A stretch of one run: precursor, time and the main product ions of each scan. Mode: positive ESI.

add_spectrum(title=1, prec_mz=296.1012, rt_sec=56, mz=[70.037, 120.056, 136.038, 139.017, 148.039, 162.034, 164.073, 165.077, 181.029, 187.057, 204.084, 219.048, 222.095, 232.080, 234.061, 250.094, 278.093, 296.101], intensity=[12, 18, 52, 11, 13, 21, 100, 10, 10, 17, 20, 12, 22, 59, 14, 47, 12, 46])

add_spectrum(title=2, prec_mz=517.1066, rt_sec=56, mz=[110.021, 111.030, 299.047, 303.034, 315.040, 407.078, 414.108, 425.092, 426.097, 438.126, 453.087, 455.105, 456.129, 460.122, 499.093, 500.099, 502.145, 517.106], intensity=[32, 45, 10, 11, 15, 15, 11, 62, 16, 10, 13, 35, 15, 17, 100, 29, 12, 8])

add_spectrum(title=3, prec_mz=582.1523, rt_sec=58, mz=[130.026, 131.022, 136.016, 142.010, 170.007, 177.013, 211.054, 231.028, 232.032, 235.005, 243.029, 245.044, 271.009, 288.052, 306.065, 421.077, 475.092, 550.126], intensity=[17, 8, 11, 6, 7, 100, 6, 48, 6, 17, 29, 16, 6, 6, 7, 30, 14, 9])

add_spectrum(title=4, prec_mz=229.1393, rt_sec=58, mz=[70.035, 82.035, 84.015, 86.068, 94.983, 100.048, 110.070, 112.970, 116.045, 136.050, 137.042, 138.068, 155.012, 166.065, 168.037, 184.077, 196.089, 197.092], intensity=[37, 5, 6, 37, 7, 11, 5, 5, 60, 9, 6, 100, 6, 18, 5, 9, 41, 11])

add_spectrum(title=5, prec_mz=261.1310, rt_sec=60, mz=[84.015, 86.068, 98.949, 102.028, 120.056, 125.999, 130.026, 132.077, 135.018, 142.028, 152.087, 153.015, 156.043, 169.065, 198.095, 200.100, 216.049, 244.102], intensity=[100, 58, 6, 6, 5, 7, 15, 9, 6, 22, 6, 6, 13, 10, 10, 5, 7, 17])

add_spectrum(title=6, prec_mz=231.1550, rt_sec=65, mz=[70.034, 72.050, 73.053, 84.016, 84.053, 86.068, 98.947, 116.046, 117.048, 127.011, 132.077, 161.085, 182.061, 207.036], intensity=[6, 100, 7, 11, 7, 43, 7, 19, 5, 6, 9, 6, 8, 5])

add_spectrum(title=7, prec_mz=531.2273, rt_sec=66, mz=[86.031, 99.017, 113.046, 114.029, 116.045, 127.016, 131.058, 149.071, 226.101, 231.080, 244.116, 246.129, 257.100, 275.110, 332.106, 387.185, 405.194, 531.229], intensity=[13, 10, 8, 25, 10, 16, 100, 10, 7, 5, 6, 6, 42, 32, 5, 7, 15, 21])

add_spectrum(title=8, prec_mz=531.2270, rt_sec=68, mz=[86.031, 99.018, 114.030, 116.044, 127.016, 131.058, 149.070, 193.079, 226.105, 243.132, 257.099, 275.110, 387.179, 405.191, 529.165, 531.222], intensity=[12, 13, 17, 7, 27, 100, 13, 5, 7, 5, 42, 39, 5, 13, 5, 10])

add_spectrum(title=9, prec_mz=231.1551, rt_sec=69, mz=[72.050, 84.015, 86.068, 116.045, 127.008, 129.046, 137.002, 140.898, 143.046, 156.059], intensity=[100, 9, 35, 14, 10, 6, 10, 6, 6, 7])

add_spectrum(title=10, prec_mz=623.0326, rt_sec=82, mz=[289.932, 290.916, 331.944, 333.940, 351.952, 353.947, 393.963, 413.970, 415.964, 455.985, 457.978, 475.992, 477.986, 540.004, 541.007, 558.015, 623.032], intensity=[5, 4, 8, 4, 7, 4, 19, 14, 12, 18, 5, 20, 35, 87, 10, 28, 100])

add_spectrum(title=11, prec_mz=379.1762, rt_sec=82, mz=[70.035, 112.061, 113.064, 120.055, 136.038, 137.039, 188.075, 202.108, 233.116, 268.096, 275.035, 298.092, 316.105, 362.127], intensity=[100, 38, 7, 7, 22, 5, 12, 5, 5, 7, 5, 5, 4, 5])

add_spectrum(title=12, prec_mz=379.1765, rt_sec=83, mz=[70.034, 71.037, 86.067, 112.061, 113.063, 136.038, 137.040, 144.044, 185.079, 188.078, 190.037, 227.105, 230.098, 262.054, 268.090, 379.178], intensity=[100, 5, 2, 100, 5, 41, 5, 2, 2, 5, 3, 3, 5, 3, 14, 3])

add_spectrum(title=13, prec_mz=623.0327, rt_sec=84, mz=[289.931, 290.916, 331.945, 351.951, 393.964, 413.972, 415.966, 455.982, 457.979, 475.992, 477.984, 540.004, 541.007, 558.015, 623.032], intensity=[4, 4, 8, 7, 14, 8, 9, 12, 4, 15, 31, 78, 10, 26, 100])

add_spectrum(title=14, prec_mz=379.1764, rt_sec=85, mz=[70.035, 71.038, 95.034, 112.061, 113.063, 130.979, 136.039, 137.042, 156.081, 163.024, 188.073, 268.092, 379.176], intensity=[90, 4, 2, 100, 5, 1, 42, 4, 1, 1, 9, 7, 1])

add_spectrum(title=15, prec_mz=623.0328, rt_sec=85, mz=[289.931, 331.946, 351.949, 393.964, 413.970, 415.967, 455.981, 457.980, 475.990, 477.985, 540.004, 541.004, 558.015, 623.031], intensity=[5, 8, 6, 16, 9, 10, 13, 4, 16, 29, 75, 9, 24, 100])

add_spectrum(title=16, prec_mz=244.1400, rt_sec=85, mz=[83.020, 85.000, 86.003, 101.033, 129.045, 130.041, 136.042, 144.079, 154.052, 156.060, 158.036, 168.063, 170.043, 184.058, 185.062, 187.057, 198.075], intensity=[11, 100, 2, 10, 3, 2, 2, 8, 3, 9, 2, 2, 3, 3, 16, 2, 2])

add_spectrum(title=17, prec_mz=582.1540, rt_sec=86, mz=[136.016, 149.014, 177.013, 179.011, 215.035, 231.029, 233.030, 235.007, 243.028, 245.045, 265.021, 288.055, 306.065, 325.094, 421.081, 422.079, 475.095, 550.125], intensity=[7, 7, 100, 9, 7, 59, 7, 14, 42, 19, 7, 8, 18, 7, 24, 6, 16, 13])

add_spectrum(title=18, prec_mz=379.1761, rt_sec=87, mz=[70.035, 71.037, 112.061, 113.064, 136.039, 137.041, 188.074, 189.082, 247.127, 268.091, 379.178], intensity=[83, 3, 100, 5, 41, 2, 10, 1, 1, 5, 3])

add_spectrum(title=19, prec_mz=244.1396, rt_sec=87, mz=[70.035, 83.020, 85.000, 86.002, 101.032, 112.062, 129.046, 130.039, 131.050, 136.038, 144.056, 144.079, 146.036, 155.047, 156.060, 185.062, 186.065, 244.138], intensity=[3, 14, 100, 2, 7, 3, 7, 2, 3, 3, 3, 4, 2, 3, 16, 12, 3, 2])

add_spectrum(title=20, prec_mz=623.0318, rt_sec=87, mz=[269.924, 289.932, 331.944, 351.952, 353.948, 393.963, 413.971, 415.965, 455.982, 457.978, 475.989, 477.985, 540.004, 541.004, 558.015, 623.031], intensity=[4, 5, 7, 5, 3, 14, 9, 11, 13, 5, 17, 26, 78, 8, 25, 100])

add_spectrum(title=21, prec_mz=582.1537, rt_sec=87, mz=[130.028, 131.023, 136.015, 139.996, 170.008, 177.013, 178.016, 211.055, 231.028, 235.004, 243.028, 245.045, 271.007, 288.052, 306.069, 421.078, 475.090, 550.129], intensity=[10, 10, 12, 11, 7, 100, 9, 9, 62, 18, 44, 21, 9, 7, 10, 32, 8, 8])

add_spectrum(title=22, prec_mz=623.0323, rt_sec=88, mz=[289.930, 290.914, 329.948, 331.944, 349.957, 351.952, 393.963, 413.970, 415.966, 455.981, 457.976, 475.989, 477.986, 478.982, 540.004, 541.006, 558.015, 623.032], intensity=[7, 4, 4, 9, 4, 7, 23, 12, 11, 15, 5, 21, 32, 4, 87, 10, 28, 100])

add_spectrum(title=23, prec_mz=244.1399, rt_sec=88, mz=[83.019, 84.052, 85.000, 101.034, 129.047, 130.043, 136.041, 143.049, 144.059, 144.079, 146.037, 146.076, 155.050, 156.059, 160.057, 170.040, 185.064, 187.057], intensity=[11, 3, 100, 7, 6, 5, 4, 3, 7, 8, 3, 3, 4, 21, 3, 3, 9, 4])

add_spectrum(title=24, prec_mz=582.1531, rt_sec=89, mz=[130.026, 131.023, 136.017, 139.994, 170.005, 177.013, 211.053, 215.033, 231.028, 232.033, 235.004, 243.028, 245.044, 288.053, 306.068, 421.079, 475.092, 550.123], intensity=[6, 7, 12, 8, 10, 100, 14, 10, 77, 8, 14, 17, 24, 14, 20, 32, 13, 10])

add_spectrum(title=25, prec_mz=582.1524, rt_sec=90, mz=[130.026, 131.022, 136.018, 167.990, 177.013, 178.016, 231.027, 235.005, 243.030, 245.044, 271.005, 288.052, 306.062, 346.040, 421.079, 422.082, 475.092, 550.125], intensity=[11, 8, 19, 6, 100, 10, 66, 29, 27, 13, 13, 12, 11, 6, 29, 7, 19, 12])

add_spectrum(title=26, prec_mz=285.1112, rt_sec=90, mz=[87.014, 107.024, 115.059, 130.042, 156.059, 170.083, 182.038, 199.070, 200.070, 254.031, 285.111], intensity=[6, 6, 6, 7, 19, 6, 9, 100, 12, 6, 19])

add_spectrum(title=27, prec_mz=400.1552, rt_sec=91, mz=[70.034, 115.933, 133.042, 136.039, 144.043, 148.040, 156.059, 157.063, 158.023, 168.062, 183.071, 229.082, 250.095, 251.100, 268.068, 268.106, 269.109, 400.157], intensity=[1, 1, 2, 3, 3, 2, 4, 2, 2, 1, 3, 3, 13, 1, 2, 100, 15, 3])

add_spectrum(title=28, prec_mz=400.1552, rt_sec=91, mz=[86.070, 115.934, 133.041, 136.038, 144.048, 156.059, 157.061, 161.070, 168.065, 183.072, 229.081, 250.094, 251.102, 268.072, 268.106, 269.110, 270.112, 400.155], intensity=[1, 1, 2, 4, 1, 6, 1, 1, 2, 3, 3, 11, 2, 3, 100, 18, 1, 3])

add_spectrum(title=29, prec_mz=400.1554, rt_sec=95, mz=[133.041, 136.039, 144.059, 145.063, 156.059, 183.071, 187.087, 217.084, 218.090, 229.082, 250.095, 251.099, 257.052, 268.106, 269.109, 270.108, 382.249, 400.151], intensity=[5, 2, 16, 4, 5, 4, 3, 4, 2, 3, 13, 3, 2, 100, 20, 2, 2, 3])

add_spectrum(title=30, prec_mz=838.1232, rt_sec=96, mz=[73.995, 144.059, 145.061, 217.081, 218.084, 317.141, 540.003, 622.028, 623.032, 624.043], intensity=[1, 23, 3, 27, 5, 1, 2, 100, 16, 2])

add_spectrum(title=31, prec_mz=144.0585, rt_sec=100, mz=[77.010, 84.930, 91.026, 95.026, 103.026, 105.017, 115.029, 117.031, 123.989, 127.029, 128.027, 142.044, 144.058], intensity=[11, 7, 8, 6, 7, 13, 39, 20, 8, 8, 39, 13, 100])

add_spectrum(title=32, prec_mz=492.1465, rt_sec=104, mz=[84.052, 310.162, 319.086, 355.110, 365.094, 382.120, 383.109, 400.125, 410.117, 411.101, 428.131, 429.118, 446.138, 447.143, 474.133, 475.142, 490.132, 492.146], intensity=[2, 2, 2, 3, 4, 3, 4, 3, 3, 3, 5, 2, 22, 5, 4, 3, 2, 100])

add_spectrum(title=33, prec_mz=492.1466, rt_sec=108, mz=[70.036, 86.067, 219.050, 295.081, 310.162, 337.098, 355.115, 365.095, 383.107, 384.107, 411.101, 428.127, 446.139, 447.147, 474.138, 475.137, 490.133, 492.147], intensity=[2, 3, 2, 3, 2, 2, 3, 5, 4, 3, 3, 5, 23, 5, 12, 3, 4, 100])

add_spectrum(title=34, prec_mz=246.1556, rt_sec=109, mz=[85.000, 86.003, 86.068, 87.071, 111.068, 120.056, 124.061, 129.054, 134.070, 144.079, 187.076, 188.087, 246.156], intensity=[100, 7, 18, 4, 4, 4, 4, 3, 3, 17, 12, 3, 8])

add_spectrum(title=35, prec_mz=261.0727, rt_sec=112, mz=[91.026, 119.063, 131.023, 142.044, 145.053, 146.037, 170.041, 171.044, 188.054, 216.051, 218.063], intensity=[5, 6, 5, 17, 14, 7, 100, 11, 33, 6, 18])

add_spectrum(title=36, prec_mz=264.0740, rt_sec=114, mz=[130.976, 143.047, 151.015, 161.053, 162.035, 163.045, 170.072, 171.045, 173.046, 174.033, 175.044, 188.057, 190.073, 200.055, 201.039, 216.049, 218.064, 219.069], intensity=[3, 3, 3, 2, 17, 7, 3, 3, 3, 3, 7, 4, 4, 4, 5, 18, 100, 8])

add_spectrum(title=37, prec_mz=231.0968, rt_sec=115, mz=[118.041, 130.042, 142.985, 143.051, 144.057, 146.038, 154.044, 155.050, 156.059, 157.066, 158.075, 159.079, 167.053, 168.061, 169.065, 170.076, 188.051, 214.070], intensity=[3, 23, 3, 51, 8, 10, 12, 4, 10, 17, 100, 9, 5, 40, 4, 4, 7, 4])

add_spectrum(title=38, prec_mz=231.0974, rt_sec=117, mz=[118.042, 130.041, 131.045, 143.051, 144.057, 146.038, 154.044, 155.049, 156.060, 157.068, 158.075, 159.078, 167.054, 168.061, 169.064, 170.076, 188.053, 214.070], intensity=[5, 17, 3, 47, 12, 11, 12, 4, 12, 13, 100, 8, 3, 40, 6, 5, 5, 4])

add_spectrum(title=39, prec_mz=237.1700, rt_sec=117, mz=[81.038, 84.051, 91.022, 93.042, 105.043, 107.059, 109.039, 109.075, 115.032, 121.076, 123.092, 133.078, 137.084, 145.084, 147.095, 151.090, 152.093, 173.112], intensity=[6, 8, 5, 7, 17, 29, 4, 6, 4, 7, 4, 12, 11, 6, 4, 100, 6, 7])

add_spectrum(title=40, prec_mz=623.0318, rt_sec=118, mz=[269.924, 289.930, 331.943, 351.952, 373.958, 393.964, 395.961, 413.970, 415.966, 455.983, 457.979, 475.991, 477.985, 540.004, 541.006, 558.014, 623.031], intensity=[4, 6, 6, 7, 4, 17, 4, 9, 9, 15, 5, 16, 34, 82, 9, 24, 100])

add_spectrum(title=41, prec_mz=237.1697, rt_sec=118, mz=[79.025, 84.053, 91.027, 93.043, 105.044, 107.059, 109.038, 109.075, 123.093, 131.063, 133.078, 134.081, 137.084, 145.078, 147.094, 151.090, 152.093, 159.095], intensity=[6, 16, 9, 23, 27, 24, 4, 4, 7, 5, 22, 5, 10, 3, 7, 100, 11, 6])

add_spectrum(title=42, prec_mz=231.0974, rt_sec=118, mz=[117.033, 118.041, 130.041, 143.050, 144.058, 146.038, 154.044, 155.049, 156.060, 157.066, 158.075, 159.078, 167.052, 168.061, 169.065, 188.052, 196.064, 214.072], intensity=[2, 7, 13, 41, 13, 13, 11, 4, 11, 11, 100, 7, 3, 32, 7, 6, 3, 2])

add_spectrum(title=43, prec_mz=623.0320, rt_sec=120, mz=[289.932, 331.944, 351.951, 393.963, 413.971, 415.966, 455.983, 457.980, 475.989, 477.986, 540.004, 541.006, 558.014, 623.032], intensity=[4, 8, 8, 16, 10, 8, 12, 5, 16, 26, 78, 9, 24, 100])

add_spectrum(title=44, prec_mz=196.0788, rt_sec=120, mz=[70.035, 99.016, 108.053, 109.003, 109.027, 110.036, 117.034, 122.072, 123.045, 127.015, 128.048, 134.074, 136.053, 150.070, 151.073, 152.089, 178.070, 196.079], intensity=[7, 12, 7, 12, 7, 7, 8, 12, 10, 5, 11, 10, 6, 100, 8, 8, 12, 55])

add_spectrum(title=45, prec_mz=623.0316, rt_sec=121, mz=[289.931, 331.942, 351.951, 353.948, 393.964, 413.971, 415.966, 455.981, 457.978, 475.990, 477.985, 478.985, 540.003, 541.007, 558.015, 623.032], intensity=[4, 8, 7, 5, 16, 10, 11, 14, 6, 17, 29, 5, 79, 7, 27, 100])

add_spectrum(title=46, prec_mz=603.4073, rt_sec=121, mz=[310.163, 311.166, 313.188, 314.191, 315.193], intensity=[11, 3, 100, 19, 2])

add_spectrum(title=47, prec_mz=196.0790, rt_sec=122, mz=[70.034, 99.017, 107.022, 107.060, 109.003, 109.027, 110.033, 122.072, 128.047, 132.057, 135.021, 135.055, 136.052, 150.069, 151.075, 152.088, 178.066, 196.079], intensity=[9, 11, 10, 5, 14, 7, 8, 9, 8, 11, 12, 5, 5, 100, 9, 5, 7, 30])

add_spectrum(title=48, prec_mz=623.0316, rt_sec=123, mz=[289.930, 291.927, 329.949, 331.944, 351.952, 353.948, 393.963, 413.971, 415.967, 455.982, 457.979, 475.991, 477.984, 478.985, 540.003, 541.006, 558.015, 623.032], intensity=[5, 4, 4, 9, 8, 4, 18, 14, 12, 17, 5, 21, 32, 5, 86, 11, 30, 100])

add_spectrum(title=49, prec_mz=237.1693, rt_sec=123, mz=[81.043, 84.052, 91.026, 93.041, 105.044, 106.018, 107.060, 109.075, 119.060, 120.053, 123.093, 133.079, 135.099, 137.085, 139.089, 151.090, 152.093, 173.111], intensity=[5, 80, 10, 15, 25, 5, 39, 5, 4, 5, 7, 16, 5, 8, 5, 100, 6, 6])

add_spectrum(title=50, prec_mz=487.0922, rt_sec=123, mz=[96.016, 111.995, 131.992, 139.993, 141.987, 142.011, 167.992, 169.022, 197.019, 197.985, 215.032, 215.121, 227.085, 243.028, 244.033, 365.088, 411.102, 474.137], intensity=[13, 17, 8, 100, 7, 12, 31, 27, 25, 9, 34, 6, 6, 58, 13, 6, 7, 7])

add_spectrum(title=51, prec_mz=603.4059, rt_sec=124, mz=[310.163, 311.165, 313.188, 314.191, 395.215], intensity=[100, 10, 90, 16, 4])

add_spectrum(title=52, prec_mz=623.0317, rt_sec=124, mz=[269.923, 289.932, 290.916, 331.945, 351.952, 353.947, 393.964, 413.972, 415.966, 455.983, 457.978, 475.992, 477.985, 540.003, 541.006, 558.015, 623.031], intensity=[4, 4, 4, 10, 8, 4, 19, 12, 14, 18, 4, 18, 31, 87, 11, 29, 100])

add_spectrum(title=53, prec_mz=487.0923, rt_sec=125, mz=[111.994, 116.046, 136.015, 139.994, 140.996, 167.989, 169.023, 197.020, 215.033, 215.123, 227.084, 243.027, 244.031, 292.079, 309.029, 365.095, 372.170, 446.138], intensity=[7, 17, 6, 100, 12, 25, 14, 6, 35, 8, 10, 67, 6, 7, 8, 9, 6, 33])

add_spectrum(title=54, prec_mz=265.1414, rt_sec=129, mz=[72.050, 73.051, 103.029, 120.056, 121.059, 131.027, 136.035, 146.036, 147.022, 149.041, 152.050, 161.041, 162.040, 163.019, 164.048, 165.054, 166.066, 178.067], intensity=[57, 4, 7, 100, 10, 9, 4, 4, 8, 4, 5, 10, 4, 5, 10, 4, 27, 4])

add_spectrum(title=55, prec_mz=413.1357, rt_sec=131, mz=[120.042, 136.039, 137.042, 162.021, 163.022, 188.050, 207.131, 245.035, 262.057, 273.030, 277.021, 281.087, 282.091, 308.065, 350.197, 365.044, 411.217], intensity=[4, 100, 7, 57, 5, 1, 2, 2, 11, 1, 1, 28, 3, 1, 3, 1, 1])

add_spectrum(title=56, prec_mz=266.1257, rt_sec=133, mz=[84.053, 85.000, 105.007, 117.044, 120.056, 123.022, 123.070, 129.051, 136.035, 144.079, 152.018, 153.081, 154.081, 175.102, 206.980, 207.045, 266.126], intensity=[4, 100, 41, 3, 18, 4, 4, 3, 5, 12, 3, 30, 3, 3, 3, 16, 11])

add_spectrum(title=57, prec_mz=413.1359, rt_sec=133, mz=[86.072, 99.015, 127.017, 136.039, 137.040, 144.079, 162.021, 171.092, 185.148, 199.090, 207.132, 209.109, 247.041, 260.971, 262.060, 281.084, 337.043, 411.215], intensity=[7, 10, 6, 100, 14, 13, 55, 6, 7, 9, 13, 8, 7, 6, 10, 19, 10, 13])

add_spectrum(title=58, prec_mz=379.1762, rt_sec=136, mz=[70.034, 71.038, 95.033, 112.061, 113.064, 136.039, 137.040, 188.075, 189.079, 230.098, 268.092, 379.176], intensity=[80, 3, 1, 100, 5, 38, 2, 10, 2, 1, 7, 3])

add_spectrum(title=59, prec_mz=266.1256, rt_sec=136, mz=[70.035, 85.000, 86.004, 105.008, 120.054, 123.020, 126.069, 128.049, 136.040, 144.078, 147.000, 148.991, 153.083, 182.033, 189.032, 207.046, 218.066, 266.125], intensity=[3, 100, 3, 26, 5, 6, 3, 3, 21, 7, 3, 4, 3, 3, 3, 9, 10, 4])

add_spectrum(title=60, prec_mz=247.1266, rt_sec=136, mz=[70.035, 71.038, 85.001, 85.047, 86.068, 112.061, 113.066, 128.045, 132.081, 136.039, 137.043, 142.014, 159.046, 161.059, 171.046, 188.075, 189.071, 245.116], intensity=[56, 5, 3, 3, 34, 46, 4, 3, 3, 100, 5, 3, 6, 4, 10, 14, 3, 4])

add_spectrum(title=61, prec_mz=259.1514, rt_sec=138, mz=[84.052, 85.035, 85.055, 86.061, 98.032, 102.068, 120.058, 123.028, 129.078, 130.043, 130.063, 147.091, 152.013, 157.973, 166.031, 170.075, 230.066, 259.155], intensity=[100, 8, 11, 4, 3, 4, 4, 3, 24, 4, 49, 19, 3, 3, 4, 5, 4, 8])

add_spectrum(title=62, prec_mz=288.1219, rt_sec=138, mz=[130.041, 144.058, 146.038, 156.059, 168.060, 170.076, 171.080, 180.061, 181.065, 182.077, 186.073, 188.052, 198.073, 208.058, 210.074, 215.100, 225.086, 236.055], intensity=[7, 9, 14, 6, 17, 100, 9, 34, 6, 11, 10, 19, 26, 9, 8, 10, 24, 5])

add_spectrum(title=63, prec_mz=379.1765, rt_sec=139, mz=[70.034, 71.038, 84.015, 84.054, 86.069, 112.061, 113.066, 116.046, 120.056, 136.039, 144.044, 156.077, 161.071, 187.127, 188.076, 191.101, 244.113, 268.090], intensity=[78, 5, 4, 3, 4, 100, 5, 4, 10, 38, 10, 2, 3, 5, 7, 2, 2, 6])

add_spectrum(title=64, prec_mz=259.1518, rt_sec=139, mz=[70.034, 84.052, 85.038, 95.027, 116.046, 120.056, 129.078, 130.062, 147.095, 150.046, 156.062, 157.966, 158.075, 170.076, 188.996, 196.056, 209.031, 259.156], intensity=[10, 100, 12, 6, 5, 6, 29, 56, 13, 5, 10, 5, 5, 9, 5, 5, 5, 13])

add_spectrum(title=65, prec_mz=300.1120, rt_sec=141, mz=[70.034, 72.052, 84.052, 87.016, 130.062, 143.096, 144.058, 145.061, 168.061, 169.067, 170.076, 196.060, 214.069, 215.073, 226.045, 254.045, 272.051, 300.110], intensity=[4, 6, 3, 7, 6, 17, 11, 5, 4, 6, 3, 5, 100, 14, 3, 4, 5, 19])

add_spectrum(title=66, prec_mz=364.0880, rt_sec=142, mz=[137.000, 168.975, 207.989, 261.019, 262.022, 263.017, 277.015, 287.001, 305.012, 320.096, 321.099, 364.088], intensity=[1, 2, 1, 100, 12, 5, 3, 1, 1, 13, 2, 1])

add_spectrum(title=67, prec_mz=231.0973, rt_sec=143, mz=[118.039, 130.042, 131.048, 143.051, 144.058, 146.038, 154.043, 155.050, 156.059, 157.066, 158.075, 159.079, 167.051, 168.061, 169.068, 170.077, 188.051, 214.069], intensity=[8, 14, 3, 40, 9, 10, 10, 3, 9, 10, 100, 7, 4, 27, 4, 3, 4, 4])

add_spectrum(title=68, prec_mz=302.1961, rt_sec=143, mz=[72.051, 84.016, 86.067, 100.051, 112.060, 116.044, 120.989, 130.063, 132.079, 143.095, 144.101, 156.056, 171.090, 213.033, 214.068, 272.052, 287.041, 300.108], intensity=[50, 5, 15, 5, 6, 5, 5, 9, 7, 100, 9, 5, 8, 5, 26, 5, 5, 7])

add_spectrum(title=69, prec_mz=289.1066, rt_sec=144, mz=[130.042, 146.039, 155.052, 156.059, 167.053, 168.061, 170.077, 171.080, 180.062, 181.067, 182.077, 198.073, 208.059, 210.074, 212.054, 216.085, 226.070, 272.079], intensity=[5, 6, 4, 9, 4, 19, 100, 12, 22, 4, 9, 7, 5, 13, 5, 28, 8, 7])

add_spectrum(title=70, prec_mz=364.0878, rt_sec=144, mz=[120.056, 137.000, 168.975, 205.024, 207.988, 238.119, 259.006, 261.019, 262.022, 263.018, 277.014, 287.000, 288.006, 305.010, 320.096, 321.098, 350.142], intensity=[7, 2, 2, 1, 1, 3, 2, 100, 11, 4, 4, 7, 1, 3, 12, 2, 1])

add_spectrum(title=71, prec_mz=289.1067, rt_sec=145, mz=[130.041, 144.059, 146.037, 156.059, 167.054, 168.060, 170.077, 171.081, 180.062, 182.077, 198.074, 208.060, 210.074, 212.054, 216.085, 225.086, 226.070, 272.079], intensity=[5, 5, 5, 10, 5, 20, 100, 13, 25, 10, 9, 7, 12, 5, 25, 5, 9, 6])

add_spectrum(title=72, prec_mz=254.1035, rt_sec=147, mz=[167.051, 180.062, 181.069, 182.075, 193.065, 194.080, 208.095, 209.103, 210.107, 225.062, 226.069, 236.092, 237.095, 238.070, 239.076, 254.104], intensity=[1, 4, 2, 1, 1, 1, 3, 28, 5, 1, 2, 6, 1, 3, 1, 100])

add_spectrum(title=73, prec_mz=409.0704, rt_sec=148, mz=[86.068, 120.057, 242.068, 245.031, 271.047, 275.038, 281.031, 284.079, 302.090, 320.040, 327.040, 330.086, 348.105, 361.143, 389.143, 390.122, 407.148, 409.069], intensity=[8, 18, 17, 9, 14, 7, 9, 19, 16, 7, 10, 11, 8, 29, 12, 10, 100, 10])

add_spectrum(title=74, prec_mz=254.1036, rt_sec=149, mz=[84.051, 86.068, 167.057, 180.061, 181.068, 182.073, 193.072, 194.074, 208.094, 209.103, 210.108, 225.063, 226.069, 236.092, 237.095, 238.071, 239.081, 254.104], intensity=[1, 1, 1, 5, 3, 1, 1, 2, 4, 32, 6, 1, 2, 7, 1, 5, 1, 100])

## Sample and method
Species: Macrotyphula juncae
MS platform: impact HD
Sample: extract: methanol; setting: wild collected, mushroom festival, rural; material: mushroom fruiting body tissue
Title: Mount Pisgah Mushrooms 2019 Samples
Repository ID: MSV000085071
